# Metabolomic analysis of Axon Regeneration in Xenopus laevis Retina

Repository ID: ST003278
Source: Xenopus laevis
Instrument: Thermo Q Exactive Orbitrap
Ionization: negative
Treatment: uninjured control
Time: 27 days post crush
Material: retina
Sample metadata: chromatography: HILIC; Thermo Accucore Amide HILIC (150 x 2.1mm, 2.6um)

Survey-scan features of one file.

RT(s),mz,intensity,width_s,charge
182,231.0711,3.5e4,9,-
182,195.8058,3.3e4,6,-
182,298.9434,2.1e4,7,-
182,265.1483,1.7e4,9,-
182,172.1125,1.7e4,8,-
182,238.0933,1.6e4,7,-
182,160.8387,1.3e4,6,-
182,145.9490,1.1e4,6,-
184,157.8716,2.3e5,5,-
184,156.0559,2.2e5,4,-
184,257.8195,2.0e5,9,-
184,68.9945,8.0e4,5,-
184,328.1284,7.3e4,7,-
184,300.0971,5.2e4,7,-
184,192.9285,3.8e4,8,-
184,121.0034,2.7e4,5,-
184,790.5402,2.0e4,10,-
184,164.0572,1.7e4,8,-
184,219.1139,1.5e4,8,-
184,258.8192,1.2e4,8,-
184,115.0390,1.1e4,14,-
184,180.9888,1.1e4,7,-
184,87.7180,9.8e3,10,-
184,116.9275,7.4e3,12,-
185,137.0082,2.0e5,6,-
185,178.8797,4.4e4,6,-
185,141.8672,4.3e4,8,-
185,92.9737,3.4e4,8,-
185,249.9421,2.3e4,6,-
185,130.0136,2.3e4,13,-
185,258.9849,1.6e4,6,-
185,87.7164,1.5e4,8,-
185,87.7155,1.3e4,6,-
185,126.9041,1.2e4,9,-
186,789.4138,2.1e4,7,-
187,90.9931,8.8e4,5,-
187,91.0075,6.4e4,9,-
187,90.9944,4.3e4,8,-
189,227.7940,2.5e5,4,-
189,162.9818,2.5e5,4,-
189,214.8799,2.5e5,4,-
189,170.8704,2.3e5,4,-
189,189.9312,2.3e5,4,-
189,255.8224,2.3e5,9,-
189,142.8959,2.2e5,4,-
189,146.9379,2.2e5,4,-
189,191.8548,2.2e5,4,-
189,159.8689,2.2e5,3,-
189,244.9857,2.1e5,4,-
189,209.8337,2.0e5,4,-
189,84.0079,2.0e5,4,-
189,172.0638,2.0e5,5,-
189,172.0277,1.9e5,4,-
189,228.9942,1.8e5,4,-
189,328.1285,1.8e5,8,-
189,68.9945,1.8e5,3,-
189,180.9727,1.8e5,4,-
189,127.8965,1.8e5,4,-
189,180.8991,1.8e5,9,-
189,222.8299,1.7e5,4,-
189,172.0795,1.7e5,8,-
189,139.0012,1.7e5,4,-
189,224.8270,1.6e5,4,-
189,172.0936,1.6e5,10,-
189,135.0750,1.6e5,4,-
189,235.9262,1.5e5,4,-
189,172.0951,1.5e5,5,-
189,203.7989,1.4e5,5,-
189,336.0785,1.4e5,4,-
189,103.0138,1.4e5,4,-
189,166.8326,1.3e5,4,-
189,275.8246,1.3e5,5,-
189,273.8277,1.3e5,5,-
189,264.1359,1.3e5,4,-
189,178.8149,1.2e5,6,-
189,194.9885,1.2e5,4,-
189,126.9350,1.2e5,4,-
189,157.9670,1.1e5,4,-
189,220.8144,1.1e5,4,-
189,75.0076,1.1e5,4,-
189,206.0127,1.1e5,8,-
189,219.8554,1.0e5,5,-
189,164.0041,1.0e5,9,-
189,250.1121,1.0e5,4,-
189,248.9608,9.8e4,5,-
189,158.0717,9.8e4,6,-
189,293.1765,9.5e4,8,-
189,178.8799,9.3e4,4,-
189,168.9890,9.3e4,5,-
189,107.9848,9.3e4,4,-
189,216.8769,9.1e4,5,-
189,191.0003,9.1e4,5,-
189,259.8166,9.1e4,10,-
189,314.1128,8.4e4,8,-
189,151.0255,8.4e4,4,-
189,128.9321,8.0e4,4,-
189,153.9915,8.0e4,8,-
189,144.8942,7.8e4,4,-
189,236.0961,7.7e4,6,-
189,220.1002,7.6e4,8,-
